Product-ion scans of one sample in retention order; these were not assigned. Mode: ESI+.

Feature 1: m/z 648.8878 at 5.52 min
586.874 10
544.875 23
504.883 78
462.869 55
422.887 100
398.930 7
380.879 14
340.880 10
316.915 36
128.957 10

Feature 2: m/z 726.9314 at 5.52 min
644.910 47
562.919 71
504.887 35
480.931 91
462.878 24
422.873 100
398.914 77
340.875 12
316.918 47
128.957 35

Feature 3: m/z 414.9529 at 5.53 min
333.041 15
332.031 13
264.988 5
263.994 9
250.962 5
212.999 5
211.995 11
169.988 15
128.957 100
84.968 2

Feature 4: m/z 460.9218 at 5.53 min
356.912 3
318.925 3
316.923 37
274.907 18
234.918 100
128.955 34

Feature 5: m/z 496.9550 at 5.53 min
346.989 6
332.956 6
329.948 6
316.918 9
292.957 13
274.914 13
250.946 55
234.916 18
169.986 6
128.955 100

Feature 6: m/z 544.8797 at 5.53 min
462.869 23
438.904 14
422.881 64
380.873 73
356.904 100
340.875 100
316.923 18
274.909 26
234.924 6
128.957 11

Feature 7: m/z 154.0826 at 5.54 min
132.104 21
73.033 4
60.084 7
59.076 19
58.068 100

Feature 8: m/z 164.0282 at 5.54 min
162.115 15
105.048 10
103.041 76
102.094 100
85.029 71
62.984 22
60.084 57
58.067 12
57.036 15
43.021 10

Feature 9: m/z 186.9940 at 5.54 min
118.998 4
104.996 100
91.055 4
70.067 4
67.058 8
55.018 3
54.034 3
46.989 16
46.067 3
43.020 3

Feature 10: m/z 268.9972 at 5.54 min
211.149 54
193.138 3
123.092 5
110.086 23
109.077 7
104.994 100

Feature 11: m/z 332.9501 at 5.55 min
297.015 7
213.005 21
211.995 26
181.984 5
170.984 5
169.988 20
144.931 5
128.955 100
105.000 3
62.985 7

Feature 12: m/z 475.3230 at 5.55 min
475.317 100
181.009 1
128.954 1

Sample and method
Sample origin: Haliotis discus hannai
Mass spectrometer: ABI Sciex 5600 TripleTOF
This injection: acclimation: 30 °C for 62 days; material: hepatopancreas; method: positive ion mode, HILIC; treatment: 31 °C acute heat for 3 hours; heat exposure: group H exposure to 31°C for 3hours; chromatography: HILIC; Acquity UPLC BEH Amide (100 x 2.1mm, 1.7µm)
Dataset: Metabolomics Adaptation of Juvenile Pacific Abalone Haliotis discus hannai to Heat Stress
